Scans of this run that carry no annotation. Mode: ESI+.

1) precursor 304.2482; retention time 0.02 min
111.116|999;69.070|740;199.168|163;55.055|106;53.003|57;
83.086|21;71.049|15;89.060|12;225.801|12;125.991|11;
92.904|11;73.906|10

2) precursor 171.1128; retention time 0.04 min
125.108|999;171.113|777;72.044|291;89.071|138;57.057|103;
55.055|82;108.080|79;83.085|79;84.081|44;154.087|38;
126.090|24;114.091|24;96.068|21;100.112|20;92.012|19;
81.007|17;67.972|16;59.907|15;55.079|14

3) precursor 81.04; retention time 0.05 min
54.034|999;53.998|331;67.009|17

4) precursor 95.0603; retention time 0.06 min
53.998|999;54.034|778;95.060|385;68.050|45;67.029|32;
75.900|17;77.934|16;75.913|16

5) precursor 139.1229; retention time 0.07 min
139.123|999;111.092|161;98.096|109;70.065|89;56.965|60;
97.076|58;109.076|28;122.060|27;110.084|21;94.065|17;
81.070|16;59.979|13;73.910|12

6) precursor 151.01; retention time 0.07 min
127.996|999;64.927|503;151.011|186;89.060|57;123.965|31;
60.067|24;83.087|23;93.974|23;61.895|19

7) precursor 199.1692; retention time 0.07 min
69.070|999;111.116|623;55.054|134;83.086|68;158.155|67;
53.003|57;52.024|34

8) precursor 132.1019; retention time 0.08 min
88.075|999;70.065|603;72.081|229;132.101|213;114.091|178;
103.128|47;71.069|45;81.057|45;90.074|43

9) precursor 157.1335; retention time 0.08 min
113.107|999;70.065|516;96.081|266;114.091|258;72.080|159;
157.134|93;88.075|52;58.066|45;65.097|35

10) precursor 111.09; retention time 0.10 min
111.092|999;70.065|285;69.070|169;83.061|49;55.054|48

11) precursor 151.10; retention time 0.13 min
127.995|999;64.927|560;109.985|67;89.060|64;123.965|54;
79.951|38

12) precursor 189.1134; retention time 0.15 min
107.060|999;189.113|708;148.087|477;66.034|425;62.982|116;
64.927|61;152.013|56

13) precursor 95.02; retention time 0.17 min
53.998|999;54.034|773;68.050|56;67.029|23;78.944|22

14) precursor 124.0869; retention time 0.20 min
124.087|999;83.060|219;96.044|75;78.981|47;56.998|39

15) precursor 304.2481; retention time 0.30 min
111.116|999;69.070|800;55.054|130;199.168|117;53.002|49;
83.086|14;71.049|13

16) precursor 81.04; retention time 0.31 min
54.034|999;53.998|346;77.995|21;61.922|18

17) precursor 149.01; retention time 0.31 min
125.998|999;62.929|451;149.014|159;73.065|107;59.050|101;
121.967|96;107.987|17;109.128|14;59.052|13;59.072|12

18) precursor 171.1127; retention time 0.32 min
125.108|999;171.113|809;72.044|268;89.071|147;84.081|113;
55.055|104;57.058|92;108.080|91;83.086|28;126.092|24;
96.068|23;112.076|22;58.065|19;111.092|18;69.069|15

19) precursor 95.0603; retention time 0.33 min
53.998|999;54.034|794;95.060|411;68.050|48;55.042|18;
71.949|17

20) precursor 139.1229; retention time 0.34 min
139.123|999;111.092|145;70.065|117;98.096|97;56.965|42;
97.076|41;109.076|34;110.084|32;122.060|25;96.081|25;
56.050|20;77.944|17;64.966|14

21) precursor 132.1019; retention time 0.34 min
88.075|999;70.065|509;72.080|356;114.091|307;132.101|257;
116.126|53;113.849|51

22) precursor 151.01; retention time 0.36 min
127.996|999;64.928|525;89.060|164;151.011|142;123.964|38;
148.968|32;92.025|31

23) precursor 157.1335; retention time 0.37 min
113.107|999;70.065|424;114.091|392;96.081|258;72.080|99;
157.134|71;84.916|33

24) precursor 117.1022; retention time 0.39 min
74.096|999;100.075|583;72.045|579;100.112|348;72.081|164;
59.049|161;58.066|148;117.103|141;53.067|54

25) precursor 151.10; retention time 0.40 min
127.996|999;64.927|472;89.060|150;123.965|46;140.851|38

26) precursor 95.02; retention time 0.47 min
53.998|999;54.034|670;68.050|36;67.029|17

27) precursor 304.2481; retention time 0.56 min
111.116|999;69.070|681;199.169|130;55.055|85;53.003|56;
83.086|15;71.049|13

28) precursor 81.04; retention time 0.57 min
54.034|999;53.998|322

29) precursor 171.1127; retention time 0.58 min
125.108|999;171.113|883;72.045|266;89.071|149;84.081|118;
57.057|112;55.055|103;108.080|86;126.092|31;58.065|29;
72.080|26;83.085|25;168.921|23;112.076|23;142.087|20;
160.095|19;54.953|16

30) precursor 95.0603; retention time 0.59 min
53.998|999;54.034|834;95.060|396;68.050|43;51.070|19;
72.889|18

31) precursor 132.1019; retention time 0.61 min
88.075|999;70.065|545;132.103|345;114.091|136;72.081|132;
69.023|55;75.882|47

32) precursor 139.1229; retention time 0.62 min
139.123|999;111.092|265;70.065|149;98.096|126;56.965|81;
97.076|49;109.076|37;81.070|32;96.081|31;111.055|24;
122.060|23;107.873|21

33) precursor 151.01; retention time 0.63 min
127.996|999;64.927|542;151.012|261;89.060|144;123.965|54;
83.936|34

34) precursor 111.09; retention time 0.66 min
111.092|999;70.065|288;69.070|251;83.060|132;55.055|51

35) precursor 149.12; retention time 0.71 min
125.997|999;62.929|455;73.065|92;121.967|66;59.049|45;
91.054|22;123.982|21

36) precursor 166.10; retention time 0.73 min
124.086|999;166.097|170;83.061|133;73.065|115;129.060|32

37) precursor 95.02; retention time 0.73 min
53.998|999;54.034|798;68.050|90

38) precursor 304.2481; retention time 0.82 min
111.117|999;69.070|809;55.054|142;199.169|131;53.002|70;
83.086|40;71.049|15;243.295|11;239.005|11;138.858|10;
89.060|10;67.054|10

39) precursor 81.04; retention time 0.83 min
54.034|999;53.998|343;70.931|20;51.003|19

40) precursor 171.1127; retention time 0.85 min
125.108|999;171.113|724;72.044|279;89.071|144;57.058|126;
55.054|98;108.080|84;84.080|60;83.086|36;114.092|25;
72.080|24;98.096|21;154.087|20;69.070|19;68.050|18;
112.076|18;110.084|17;59.973|16;60.977|15

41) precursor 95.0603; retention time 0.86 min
53.998|999;54.034|685;95.060|379;68.050|78

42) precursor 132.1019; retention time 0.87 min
88.075|999;70.065|537;72.081|335;132.103|317;114.091|117;
99.959|53;50.009|48;69.900|43;53.039|43

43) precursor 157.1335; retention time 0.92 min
113.107|999;70.065|459;114.091|240;96.081|197;72.080|160;
58.065|54;55.055|37;56.050|34;63.916|33

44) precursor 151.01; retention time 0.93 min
127.996|999;64.928|464;151.011|154;89.060|126;123.964|48;
91.054|35;70.969|26;80.025|26

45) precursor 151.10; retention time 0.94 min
127.996|999;64.927|507;89.060|199;108.080|37;86.085|35;
57.922|33

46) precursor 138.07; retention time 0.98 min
110.060|999;110.071|800;94.066|496;106.968|251

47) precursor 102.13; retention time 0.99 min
102.128|999;61.040|690;58.065|218;57.045|177;74.096|158

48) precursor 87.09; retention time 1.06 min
70.065|999;87.092|264;55.580|113;55.633|106

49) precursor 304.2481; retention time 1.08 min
111.116|999;69.070|800;55.054|142;199.169|124;53.002|71;
83.085|16;71.049|13;245.280|10

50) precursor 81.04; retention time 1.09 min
54.034|999;53.998|414;73.080|21;78.066|19;56.997|19;
53.946|17

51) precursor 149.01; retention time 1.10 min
125.997|999;62.929|545;149.014|237;73.065|113;121.967|90;
59.049|45;53.003|17;69.095|16

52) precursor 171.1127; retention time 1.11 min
125.108|999;171.113|659;72.045|257;89.071|131;108.080|88;
84.081|85;55.054|85;57.057|83;83.085|62;98.096|27;
114.091|24;58.065|22;112.076|21;72.081|19;153.103|18;
69.070|18;142.087|18;110.084|17;80.049|16;94.043|15

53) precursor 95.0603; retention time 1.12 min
53.998|999;54.034|769;95.060|480;68.050|46;67.029|45;
59.902|16;72.002|16

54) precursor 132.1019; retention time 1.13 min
88.075|999;70.065|475;132.101|318;72.081|272;114.091|118;
119.897|48;84.060|46;106.112|42

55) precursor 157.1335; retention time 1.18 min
113.107|999;70.065|463;114.091|323;96.081|289;72.080|82;
157.134|69;88.075|52;58.066|50;55.055|40;121.981|39;
72.095|35;79.037|32

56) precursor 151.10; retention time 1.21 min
127.995|999;64.928|558;89.060|232;91.053|50;106.869|42;
83.984|40;55.962|36;61.966|33

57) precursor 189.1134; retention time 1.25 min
107.060|999;189.113|683;148.087|521;66.034|447;62.982|351;
64.927|107;78.901|65

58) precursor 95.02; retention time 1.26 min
53.998|999;54.034|659;68.050|86;57.043|14

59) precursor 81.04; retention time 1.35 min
54.034|999;53.998|375;76.878|21

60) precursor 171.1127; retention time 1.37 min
125.108|999;171.113|820;72.044|221;89.071|127;55.055|80;
57.057|72;108.080|71;84.081|69;112.076|42;83.085|36;
126.092|22;111.099|16

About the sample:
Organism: Homo sapiens
Acquired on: Q Exactive
Run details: material: urine; clinical group: resistant hypertension patients; smoking: NonSmoker; extract: chloroform/methanol/water (1:3:1); method: pHILIC, Q Exactive, positive mode MS/MS
Project: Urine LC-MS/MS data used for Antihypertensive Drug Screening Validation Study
